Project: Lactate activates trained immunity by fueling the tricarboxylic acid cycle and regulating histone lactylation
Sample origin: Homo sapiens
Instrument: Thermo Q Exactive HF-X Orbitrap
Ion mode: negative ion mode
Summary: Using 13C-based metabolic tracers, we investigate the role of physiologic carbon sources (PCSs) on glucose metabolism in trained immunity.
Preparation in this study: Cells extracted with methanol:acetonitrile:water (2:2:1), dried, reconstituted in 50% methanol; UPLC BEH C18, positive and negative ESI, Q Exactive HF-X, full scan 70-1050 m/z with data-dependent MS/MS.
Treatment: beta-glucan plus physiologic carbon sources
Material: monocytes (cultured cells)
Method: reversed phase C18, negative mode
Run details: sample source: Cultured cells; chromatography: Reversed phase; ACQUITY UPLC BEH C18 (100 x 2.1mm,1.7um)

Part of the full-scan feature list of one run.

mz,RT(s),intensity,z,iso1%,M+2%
460.177,260,7.7e4,1,19,5
274.076,260,4.8e4,1,10,-
134.048,261,1.0e5,1,6,-
332.060,261,7.6e4,1,14,34
296.083,261,2.8e4,-,-,-
359.126,261,1.4e4,-,-,-
837.389,261,8.8e3,1,52,-
359.079,262,1.0e4,-,-,-
151.062,262,7.3e3,-,-,-
96.970,262,3.6e4,-,-,-
175.098,262,2.6e4,-,-,-
135.032,262,1.1e4,-,-,-
168.104,262,1.0e4,-,-,-
102.949,263,3.2e4,-,-,-
140.987,263,2.0e4,-,-,-
245.151,263,1.3e4,-,-,-
222.081,263,1.7e5,1,8,4
122.025,263,7.5e4,-,-,-
161.046,264,4.3e4,1,10,-
145.051,264,1.9e4,-,-,-
303.139,264,1.0e4,-,-,-
268.029,265,2.0e4,-,-,-
374.176,266,2.2e4,-,-,-
110.976,266,5.4e4,-,-,-
346.945,266,4.0e4,-,-,-
354.977,266,3.4e4,1,8,85
348.942,266,1.8e4,-,-,-
371.967,266,1.1e4,-,-,-
265.109,266,1.1e4,-,-,-
437.172,266,8.1e3,-,-,-
243.172,267,7.5e4,1,11,-
102.957,267,4.2e4,-,-,-
344.948,267,2.8e4,-,-,-
373.964,267,9.7e3,-,-,-
358.971,267,9.3e3,-,-,-
263.140,267,8.4e3,-,-,-
257.061,268,4.0e4,1,13,-
122.025,268,7.3e4,-,-,-
232.065,268,1.1e4,-,-,-
303.139,269,3.4e4,-,-,-
99.009,269,9.3e3,-,-,-
373.159,269,8.6e3,-,-,-
135.032,269,1.1e4,-,-,-
747.328,269,1.1e4,1,41,-
366.134,269,9.2e3,-,-,-
213.114,269,7.9e3,-,-,-
261.135,269,7.3e3,-,-,-
122.025,270,7.1e4,-,-,-
287.032,270,1.3e4,-,-,-
270.042,270,1.1e4,-,-,-
304.084,270,8.9e3,-,-,-
321.074,270,8.1e3,-,-,-
283.167,271,8.4e3,-,-,-
108.997,271,2.5e4,-,-,-
204.067,272,1.3e4,-,-,-
99.009,272,8.6e3,-,-,-
183.103,272,8.3e3,-,-,-
135.046,273,6.7e4,1,11,-
213.077,273,1.3e4,-,-,-
105.020,273,1.3e4,-,-,-
128.018,273,1.1e4,-,-,-
178.052,273,4.1e4,1,13,-
134.062,273,1.5e4,-,-,-
124.041,275,6.6e4,-,-,-
143.072,275,1.7e4,-,-,-
276.092,275,1.3e4,-,-,-
323.077,275,1.2e4,-,-,-
503.044,275,8.5e3,-,-,-
112.052,275,1.9e5,-,-,-
158.979,275,8.8e4,-,-,-
122.025,275,8.5e4,-,-,-
111.020,275,6.4e4,-,-,-
88.041,275,5.9e4,-,-,-
500.146,275,3.7e4,1,21,-
377.148,275,2.2e4,1,24,-
145.051,275,2.0e4,-,-,-
376.140,275,1.8e4,-,-,-
475.057,275,1.4e4,-,-,-
549.170,275,9.8e3,-,-,-
223.098,275,9.0e3,-,-,-
479.105,275,7.6e3,-,-,-
116.072,276,5.0e4,1,7,-
134.048,276,3.7e4,-,-,-
128.960,276,9.8e3,-,-,-
179.108,276,9.3e3,-,-,-
274.082,276,7.9e3,-,-,-
146.939,276,1.0e5,-,-,-
135.032,277,1.2e4,-,-,-
179.072,277,7.8e3,-,-,-
261.044,278,9.8e3,-,-,-
145.051,279,2.0e4,-,-,-
135.032,279,1.3e4,-,-,-
260.093,279,3.9e4,1,17,-
243.172,279,2.2e4,1,13,-
667.327,279,7.6e3,2,80,-
244.065,280,5.0e4,1,11,-
183.103,280,1.8e4,-,-,-
330.102,280,1.3e4,-,-,-
409.093,280,9.7e3,-,-,-
189.114,280,8.2e4,-,-,-
272.060,282,1.2e4,-,-,-
190.117,282,1.0e4,-,-,-
94.981,283,3.8e4,-,-,-
140.987,283,1.5e4,-,-,-
231.124,283,8.3e3,-,-,-
112.052,284,1.9e5,-,-,-
122.025,284,7.6e4,-,-,-
88.041,284,5.8e4,-,-,-
110.976,284,4.8e4,-,-,-
145.051,284,1.9e4,-,-,-
151.062,284,8.9e3,-,-,-
458.161,284,5.3e4,1,19,-
230.050,284,4.1e4,-,-,-
290.107,284,1.9e4,1,17,-
105.020,284,1.5e4,-,-,-
171.103,285,5.5e4,1,11,-
194.046,285,7.5e3,-,-,-
288.092,286,2.6e4,-,-,-
167.036,286,9.6e3,-,-,-
173.119,286,1.5e4,-,-,-
665.794,286,9.2e3,2,83,-
304.123,286,9.0e3,-,-,-
300.193,286,5.7e4,1,15,-
119.051,287,1.0e4,-,-,-
301.087,288,1.8e4,-,-,-
174.957,288,2.0e5,-,-,-
122.025,288,8.2e4,-,-,-
145.051,288,1.8e4,-,-,-
140.987,288,1.7e4,-,-,-
105.020,288,1.4e4,-,-,-
135.032,288,1.2e4,-,-,-
296.118,288,9.0e3,-,-,-
151.062,288,8.1e3,-,-,-
208.098,289,7.7e3,-,-,-
169.088,290,3.1e4,1,10,-
267.074,290,1.3e4,-,-,-
145.051,291,2.1e4,-,-,-
260.097,291,1.8e4,-,-,-
258.081,291,2.1e4,-,-,-
265.066,291,1.6e4,-,-,-
202.055,292,8.7e3,-,-,-
146.029,292,7.6e3,-,-,-
110.976,292,4.9e4,-,-,-
325.094,292,8.9e3,-,-,-
135.032,293,1.2e4,-,-,-
255.124,293,7.5e3,-,-,-
160.844,293,7.3e3,-,-,-
125.098,294,2.2e4,-,-,-
238.058,294,7.3e3,-,-,-
102.949,295,2.5e4,-,-,-
328.123,295,1.1e4,-,-,-
134.048,296,4.0e4,-,-,-
149.061,296,2.6e4,-,-,-
237.114,296,1.1e4,-,-,-
365.939,296,8.3e3,-,-,-
174.957,297,2.0e5,-,-,-
105.020,297,1.3e4,-,-,-
145.051,297,2.1e4,-,-,-
220.854,298,1.3e4,-,-,-
162.840,298,1.6e5,-,-,-
105.020,299,1.5e4,-,-,-
367.936,299,8.2e3,-,-,-
462.192,299,2.1e4,1,29,-
227.129,300,1.6e4,-,-,-
258.081,300,1.2e4,-,-,-
146.939,300,9.8e4,-,-,-
122.025,300,7.3e4,-,-,-
305.126,300,2.2e4,-,-,-
277.156,300,1.9e4,-,-,-
155.108,300,1.1e4,-,-,-
235.098,300,1.0e4,-,-,-
191.995,301,4.8e4,1,9,-
199.098,301,1.4e4,-,-,-
183.103,301,2.2e4,-,-,-
145.051,301,1.8e4,-,-,-
140.987,301,1.4e4,-,-,-
146.046,301,1.3e4,-,-,-
125.011,301,1.2e4,-,-,-
256.050,301,8.6e3,-,-,-
170.834,301,8.3e3,-,-,-
174.957,302,2.0e5,-,-,-
284.079,302,1.0e4,-,-,-
215.129,302,6.2e4,1,11,-
167.022,302,3.2e4,-,-,-
126.004,302,2.5e4,-,-,-
290.107,302,2.2e4,-,-,-
229.051,302,1.6e4,-,-,-
151.027,303,1.1e5,1,6,4
141.869,303,1.4e4,-,-,-
132.031,303,1.2e4,-,-,-
321.121,303,9.7e3,-,-,-
279.124,304,7.6e3,-,-,-
174.957,304,2.0e5,-,-,-
105.020,304,1.3e4,-,-,-
115.004,304,1.1e4,-,-,-
143.866,304,8.7e3,-,-,-
160.843,305,1.9e5,-,-,-
250.112,305,1.3e4,-,-,-
99.009,305,1.1e4,-,-,-
370.134,306,7.6e3,-,-,-
